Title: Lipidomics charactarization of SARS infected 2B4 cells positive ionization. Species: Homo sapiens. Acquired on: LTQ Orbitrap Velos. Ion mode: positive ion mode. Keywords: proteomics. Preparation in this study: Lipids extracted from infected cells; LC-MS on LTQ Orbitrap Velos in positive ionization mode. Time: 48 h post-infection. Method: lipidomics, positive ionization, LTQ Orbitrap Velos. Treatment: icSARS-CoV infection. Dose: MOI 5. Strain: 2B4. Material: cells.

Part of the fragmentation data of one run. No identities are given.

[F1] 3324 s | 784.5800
**+++ > 50 %** 184.0241, 724.5767, 725.5860
**++ 15–50 %** 392.3095, 393.3277, 421.3257, 622.6810, 643.6562, 766.7036
**+ ≤ 15 %** 184.9032, 364.3145, 391.3336, 394.3096, 420.3452, 422.3328, 599.5535, 600.5601, 601.5980, 603.6797, 604.6533, 723.6044, 767.5510

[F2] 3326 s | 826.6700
**+++ > 50 %** 685.6647
**++ 15–50 %** 184.0318, 627.5701
**+ ≤ 15 %** 683.6224, 684.7084

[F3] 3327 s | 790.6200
**+++ > 50 %** 184.0284
**++ 15–50 %** 605.6095
**+ ≤ 15 %** 185.0233, 649.5779

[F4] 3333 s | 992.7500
**+++ > 50 %** 974.8512, 975.8224
**++ 15–50 %** 663.7222, 668.7415, 856.4889, 874.6738, 891.6724, 907.6797, 911.8029, 924.8801, 957.8652
**+ ≤ 15 %** 265.2524, 341.2950, 347.2986, 353.4251, 403.4556, 445.4488, 465.2577, 527.5202, 533.7523, 620.8852, 630.5007, 633.7930, 635.6241, 669.8936, 691.9298, 693.5860, 792.3250, 811.6476, 819.7899, 851.9426, 878.6877, 910.6889, 918.3464, 958.6965, 968.4468

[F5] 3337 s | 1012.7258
**+++ > 50 %** 850.7668
**++ 15–50 %** 851.7192

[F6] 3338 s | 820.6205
**+++ > 50 %** 184.0219
**++ 15–50 %** 434.3492, 460.3793, 549.5325
**+ ≤ 15 %** 185.0091, 361.2463, 387.2680, 521.5102, 547.5911, 552.4929, 635.7241, 679.6275, 760.6223, 761.6177, 802.6022, 803.7499

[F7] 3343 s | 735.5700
**+++ > 50 %** 184.0182
**++ 15–50 %** 185.0145, 379.3760
**+ ≤ 15 %** 322.0057, 361.4432, 718.5212

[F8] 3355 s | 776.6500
**+++ > 50 %** 184.0422, 392.2901
**++ 15–50 %** 185.0409, 385.2693, 591.5746, 635.6354
**+ ≤ 15 %** 186.0072, 387.3317, 390.3475, 577.6628, 652.6599, 733.5811, 758.6014

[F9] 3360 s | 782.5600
**+++ > 50 %** 723.5422
**++ 15–50 %** 184.0087, 392.3036, 420.3516, 599.5447, 641.6506
**+ ≤ 15 %** 363.2885, 391.3406, 421.3218, 602.6353, 764.6690

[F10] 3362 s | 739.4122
**+++ > 50 %** 365.3317
**++ 15–50 %** 339.9147, 347.3321, 722.2629
**+ ≤ 15 %** 265.2164, 303.2761, 378.2845, 379.2722, 401.3111, 419.2166, 475.2758, 592.5791, 598.6366, 603.5471, 614.7193, 615.5694, 679.6099, 680.5170, 683.5512, 720.9157

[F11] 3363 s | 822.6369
**+++ > 50 %** 184.0318, 681.6380, 763.6140
**++ 15–50 %** 549.5052, 551.5516, 642.6740, 764.6241
**+ ≤ 15 %** 184.9501, 460.4017, 523.5164, 537.6088, 563.6032, 577.6572, 637.5952, 639.5565, 660.7324, 762.7880, 779.6237, 804.6646, 805.5806

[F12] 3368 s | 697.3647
**+++ > 50 %** 323.2812, 680.1462
**++ 15–50 %** 305.3358, 339.9998, 641.5115
**+ ≤ 15 %** 311.3033, 573.6051, 599.6602, 678.6592

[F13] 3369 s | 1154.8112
**+++ > 50 %** 668.7005
**++ 15–50 %** 830.7546
**+ ≤ 15 %** 650.8020, 992.1265, 992.8482, 1136.9216

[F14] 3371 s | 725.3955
**+++ > 50 %** 351.3391
**++ 15–50 %** 333.3347, 339.9754, 364.2462, 708.4216
**+ ≤ 15 %** 361.2521, 362.2368, 365.2355, 600.5453, 666.5547, 669.6032, 681.5317, 682.6003, 707.6892

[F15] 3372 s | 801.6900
**+++ > 50 %** 184.0436
**+ ≤ 15 %** 185.0315, 660.6779, 783.7428

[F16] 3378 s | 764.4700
**+++ > 50 %** 184.0731
**++ 15–50 %** 185.0766
**+ ≤ 15 %** 146.9819, 186.0775, 640.5980

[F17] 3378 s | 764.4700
**+++ > 50 %** 408.4171
**++ 15–50 %** 184.0211, 321.9964, 390.4159, 407.4300, 640.6411, 747.4287
**+ ≤ 15 %** 185.0029, 186.0122, 323.0148, 378.3005, 389.4324, 579.5540, 623.5547, 639.6761, 746.4611

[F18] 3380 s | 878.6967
**+++ > 50 %** 184.0058
**+ ≤ 15 %** 184.9740, 577.5539, 579.5925, 592.5379, 737.7907, 796.7116

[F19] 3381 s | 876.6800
**+++ > 50 %** 184.0011
**++ 15–50 %** 577.6395
**+ ≤ 15 %** 526.3627, 566.5420, 603.5477, 605.6353, 691.7250, 735.6909, 817.6668, 859.9738

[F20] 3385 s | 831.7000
**+++ > 50 %** 184.0150
**++ 15–50 %** 669.7204, 813.7496
**+ ≤ 15 %** 184.9747, 186.0089, 787.5968, 788.6216

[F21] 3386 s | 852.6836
**+++ > 50 %** 184.0444, 711.7094, 792.6804
**++ 15–50 %** 793.6772, 794.7242
**+ ≤ 15 %** 185.0504, 551.5540, 578.6313, 579.6664, 653.6009, 669.7466, 709.7484, 710.7328, 770.6749, 791.7134, 834.6694, 835.5863

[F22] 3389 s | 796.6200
**+++ > 50 %** 183.9957, 655.6143, 737.5717
**++ 15–50 %** 616.6483
**+ ≤ 15 %** 184.9643, 392.2613, 405.3131, 523.4689, 537.4493, 551.5355, 613.6576, 618.6597, 634.6489, 671.6455, 736.5778, 753.5058, 778.6207

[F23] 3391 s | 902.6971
**+++ > 50 %** 183.9975, 843.6813
**+ ≤ 15 %** 592.5923, 603.6780, 719.7686, 766.7478, 842.8310, 885.8860

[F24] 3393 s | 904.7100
**+++ > 50 %** 184.0210
**+ ≤ 15 %** 184.9416, 592.5414, 605.6639, 721.7603, 768.6498, 822.6784, 845.6883, 886.7689, 887.8408

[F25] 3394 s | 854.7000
**+++ > 50 %** 184.0265, 794.6704, 795.6897, 836.7499
**++ 15–50 %** 811.6401
**+ ≤ 15 %** 185.0082, 186.0361, 655.7411, 671.7621, 674.6834, 692.7490, 713.6577, 796.6887, 812.7028, 837.5880

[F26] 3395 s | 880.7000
**+++ > 50 %** 184.0311
**++ 15–50 %** 185.0149, 863.5858
**+ ≤ 15 %** 186.1090, 506.5825, 579.5884, 593.5386, 739.6881, 793.5768, 862.8909

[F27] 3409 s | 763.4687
**+++ > 50 %** 184.0208, 407.4161
**++ 15–50 %** 185.0045, 389.3975, 746.5617
**+ ≤ 15 %** 185.9919, 322.0096, 578.6223, 622.6979, 639.6751, 745.8184

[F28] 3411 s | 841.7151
**+++ > 50 %** 183.9943
**++ 15–50 %** 823.7578
**+ ≤ 15 %** 656.6082, 700.6552, 717.6473, 781.6915, 782.6384, 841.7205

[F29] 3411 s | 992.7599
**+++ > 50 %** 668.6929
**++ 15–50 %** 830.8676
**+ ≤ 15 %** 635.8160, 650.7131, 669.7129, 830.2228, 856.6421, 910.7753, 974.8448, 975.8511

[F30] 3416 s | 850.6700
**+++ > 50 %** 850.6748
**++ 15–50 %** 184.0733
**+ ≤ 15 %** 146.9817

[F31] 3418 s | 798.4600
**+++ > 50 %** 424.4040, 781.3882
**++ 15–50 %** 183.9907, 423.4158
**+ ≤ 15 %** 184.9797, 459.2398, 636.6489, 657.6080, 738.6027, 739.5502, 779.7651

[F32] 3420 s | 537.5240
**+++ > 50 %** 281.2165
**++ 15–50 %** 141.1650, 155.0870, 169.1991, 225.2002, 263.2495, 297.2638, 519.9276
**+ ≤ 15 %** 113.0590, 123.1520, 127.1107, 137.1061, 151.1981, 165.1701, 179.2115, 183.1340, 239.1746, 253.3079, 257.2214, 282.1420, 299.3119, 309.2942, 504.1714, 518.5205, 520.9734

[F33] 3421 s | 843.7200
**+++ > 50 %** 184.0129
**++ 15–50 %** 184.9997, 824.8328, 825.7856
**+ ≤ 15 %** 186.0185, 459.2084, 505.2245, 718.7005, 719.7664, 783.7216, 784.6269

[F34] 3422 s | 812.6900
**+++ > 50 %** 184.0731, 264.2684, 265.2717
**++ 15–50 %** 252.2683, 253.2720, 266.2747
**+ ≤ 15 %** 185.0770, 207.9977, 254.2761, 282.2790, 283.2823, 620.6246, 631.6216, 632.6244, 634.6406, 650.6358

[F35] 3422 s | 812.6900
**+++ > 50 %** 631.7075, 632.6924
**++ 15–50 %** 630.7189, 649.7200, 650.6967
**+ ≤ 15 %** 184.0291, 264.2623, 265.2507, 619.7089, 620.6968, 627.6048, 633.6705, 634.6960, 648.7138, 752.6631, 753.6616

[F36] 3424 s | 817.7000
**+++ > 50 %** 655.6632
**++ 15–50 %** 184.0108, 654.6910
**+ ≤ 15 %** 185.0067, 632.6491, 656.4877, 758.5478, 759.5806, 799.7426

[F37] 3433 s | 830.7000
**+++ > 50 %** 184.0098
**++ 15–50 %** 184.9909, 689.6923
**+ ≤ 15 %** 185.9975, 688.6658, 771.5178, 787.6105, 812.8496

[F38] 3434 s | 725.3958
**+++ > 50 %** 351.3408
**++ 15–50 %** 333.3348, 340.0589, 364.2903, 365.2604, 666.5225, 707.8047, 708.4495
**+ ≤ 15 %** 361.2576, 362.3224, 601.6797, 627.5486, 651.6155, 669.5439, 681.6077, 682.6583, 706.9901

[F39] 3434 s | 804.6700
**+++ > 50 %** 184.0166
**++ 15–50 %** 185.0037
**+ ≤ 15 %** 185.9891, 605.6029, 663.6704, 680.6830

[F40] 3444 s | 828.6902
**+++ > 50 %** 687.6740
**++ 15–50 %** 184.0311, 810.7175
**+ ≤ 15 %** 648.6780, 688.3619
